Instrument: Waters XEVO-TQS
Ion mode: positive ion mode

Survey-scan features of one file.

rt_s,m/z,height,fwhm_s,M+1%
11,115.733,4.8e6,17,-
13,95.380,5.4e6,46,-
13,133.911,5.1e6,7,-
16,142.231,4.3e6,29,-
16,193.948,4.2e6,16,-
18,144.792,4.3e6,20,-
19,193.820,4.4e6,13,-
21,123.606,4.0e6,10,-
23,227.038,4.2e6,7,-
23,161.497,4.1e6,14,-
24,218.782,4.0e6,17,-
29,161.369,4.3e6,20,-
30,97.556,4.0e6,34,-
32,238.943,5.4e6,7,-
33,123.670,4.3e6,20,-
34,117.909,4.1e6,52,-
34,121.366,4.0e6,21,-
36,149.656,4.0e6,14,-
37,123.990,4.1e6,41,-
37,140.759,4.1e6,29,-
39,282.659,5.0e6,46,-
40,218.782,5.8e6,7,-
40,121.302,4.8e6,54,-
40,163.289,4.5e6,10,-
40,156.889,4.1e6,9,-
41,282.595,4.7e6,8,-
42,140.631,4.6e6,21,-
43,227.166,5.7e6,71,-
43,282.787,4.8e6,43,-
44,191.323,5.2e6,44,-
44,130.006,4.2e6,13,-
45,128.278,4.5e6,48,-
45,161.497,4.1e6,20,-
45,111.317,4.1e6,62,-
45,143.832,4.0e6,8,-
46,110.485,4.9e6,50,-
46,172.890,4.4e6,30,-
48,199.452,4.9e6,40,-
48,198.812,4.4e6,33,-
48,159.193,4.4e6,30,-
48,199.068,4.3e6,41,-
48,193.884,4.2e6,38,-
48,144.728,4.1e6,12,-
49,172.762,4.1e6,10,-
50,183.451,5.0e6,64,-
50,193.948,4.1e6,27,-
50,194.076,4.1e6,49,-
50,173.082,4.0e6,13,-
52,172.954,5.1e6,50,-
53,282.851,4.2e6,48,-
54,140.375,4.6e6,19,-
55,128.086,5.5e6,52,-
55,181.275,4.6e6,41,-
55,87.891,4.3e6,10,-
55,141.463,4.2e6,27,-
55,140.951,4.2e6,29,-
55,193.307,4.0e6,17,-
56,141.399,5.0e6,6,-
58,127.574,4.1e6,52,-
60,142.487,4.0e6,24,-
62,180.378,6.9e6,50,-
62,198.940,4.2e6,47,-
62,301.156,4.0e6,24,-
63,173.146,4.8e6,9,-
63,124.118,4.5e6,17,-
63,226.718,4.5e6,45,-
64,61.201,4.3e6,20,-
65,143.063,4.0e6,47,-
67,142.999,4.8e6,29,-
67,198.876,4.2e6,32,-
69,165.273,5.2e6,62,-
69,199.516,4.6e6,23,-
70,124.054,5.0e6,41,-
70,123.926,4.7e6,44,-
70,60.881,4.6e6,13,-
70,199.388,4.1e6,63,-
71,123.734,4.3e6,55,-
72,282.787,5.1e6,21,-
75,142.743,4.0e6,21,-
76,163.289,5.5e6,55,-
77,162.841,1.3e7,12,-
77,162.521,9.9e6,12,-
77,161.753,7.8e6,10,-
77,162.393,7.4e6,13,-
77,95.380,6.6e6,9,-
77,226.782,5.9e6,51,-
77,127.958,5.4e6,49,-
77,226.974,5.0e6,54,-
77,147.928,4.6e6,15,-
77,144.984,4.3e6,23,-
77,227.102,4.2e6,68,-
78,95.700,1.6e7,12,-
78,122.006,1.6e7,7,-
78,122.198,1.4e7,12,-
78,95.572,1.2e7,7,-
78,96.148,1.2e7,9,-
78,121.558,1.2e7,8,-
78,122.262,1.2e7,8,-
78,162.649,1.0e7,18,-
78,58.577,9.9e6,8,-
